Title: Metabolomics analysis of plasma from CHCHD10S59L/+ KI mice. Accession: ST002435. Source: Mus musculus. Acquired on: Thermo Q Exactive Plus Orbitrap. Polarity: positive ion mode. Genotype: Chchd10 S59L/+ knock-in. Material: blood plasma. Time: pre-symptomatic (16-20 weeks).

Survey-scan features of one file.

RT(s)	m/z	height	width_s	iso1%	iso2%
101	484.376	4.9e5	4	35	-
101	510.355	4.5e5	7	28	-
101	267.059	4.5e5	2	-	-
101	111.056	3.2e5	8	-	-
101	399.298	3.1e5	4	-	-
101	174.059	2.7e5	21	-	-
101	175.087	9.8e5	6	-	-
101	157.134	8.5e5	6	-	-
101	315.229	8.0e5	6	19	-
101	182.129	4.3e5	6	-	-
101	246.134	4.2e5	4	-	-
101	307.202	3.9e5	8	-	-
101	210.186	3.0e5	8	-	-
101	228.124	1.6e6	4	-	-
101	210.113	1.2e6	4	-	-
101	227.212	9.9e5	8	-	-
101	288.196	5.2e5	8	-	-
101	175.076	3.5e5	4	-	-
101	381.213	3.4e5	3	-	-
101	322.222	3.2e5	9	-	-
101	132.045	2.8e5	2	-	-
102	379.215	9.4e5	3	-	-
102	96.009	4.8e5	4	-	-
102	244.155	3.7e5	7	-	-
102	198.113	2.7e5	8	-	-
102	494.360	1.1e6	6	33	-
102	252.160	7.8e5	4	-	-
102	251.091	7.0e5	5	-	-
102	528.366	3.6e5	7	-	-
102	193.086	3.4e5	3	-	-
102	97.029	3.3e5	4	-	-
102	184.047	3.0e5	5	-	-
102	76.040	3.0e5	3	-	-
102	215.176	2.0e6	5	-	-
102	482.360	8.9e5	6	35	-
102	129.066	4.3e5	5	-	-
102	133.050	4.0e5	3	-	-
102	147.056	3.8e5	11	-	-
102	436.161	3.7e5	5	-	-
102	252.081	3.1e5	5	-	-
102	211.097	3.1e5	3	-	-
102	351.192	9.0e5	4	24	-
102	149.101	7.1e5	43	-	-
102	215.140	4.3e5	5	-	-
102	226.108	2.8e5	9	-	-
102	206.118	2.8e5	7	-	-
103	204.124	7.0e5	4	-	-
103	114.055	6.2e5	5	-	-
103	124.053	4.6e5	4	-	-
103	132.066	4.1e5	16	-	-
103	240.124	3.3e5	10	-	-
103	340.260	3.1e5	10	-	-
103	115.087	3.1e5	5	-	-
103	199.144	7.4e5	6	-	-
103	165.091	4.3e5	5	-	-
103	225.124	3.8e5	6	-	-
103	216.179	2.7e5	5	-	-
103	223.145	4.0e5	6	-	-
103	291.208	4.7e5	6	-	-
103	440.350	4.4e5	4	-	-
103	120.012	3.0e5	6	-	-
104	298.098	1.9e6	5	12	-
104	151.006	9.2e5	6	-	-
104	447.094	6.6e5	7	-	-
104	225.160	6.8e5	10	-	-
104	102.056	4.3e5	7	-	-
104	274.148	3.6e5	7	-	-
104	297.145	3.1e5	5	-	-
104	95.050	3.5e5	5	-	-
104	227.128	3.2e5	5	-	-
105	116.046	2.2e6	5	-	-
105	121.065	5.7e5	5	-	-
105	168.102	1.0e6	4	-	-
105	151.076	9.6e5	5	-	-
105	138.092	8.5e5	5	-	-
105	218.139	6.2e5	5	-	-
105	103.055	3.2e5	5	-	-
105	259.108	1.2e6	4	19	-
105	123.081	1.2e6	5	15	-
105	319.170	6.0e5	3	-	-
105	480.345	3.6e5	14	-	-
105	239.176	3.1e5	6	-	-
106	111.081	1.2e6	7	10	-
106	142.087	9.0e5	5	-	-
106	124.113	6.6e5	5	-	-
106	468.345	5.3e5	6	25	-
106	98.069	3.2e5	5	-	-
107	151.097	1.4e6	4	9	-
107	242.187	5.3e5	6	-	-
107	89.060	3.1e5	5	-	-
107	273.145	7.4e5	4	-	-
108	187.145	1.8e6	5	11	-
108	157.086	2.1e6	4	10	-
108	199.181	1.2e6	14	13	-
108	126.055	4.2e5	4	-	-
108	153.041	3.1e5	5	-	-
108	273.181	2.9e5	4	-	-
108	162.076	1.3e6	6	8	-
108	279.135	4.3e5	4	-	-
109	296.259	1.6e6	1	16	-
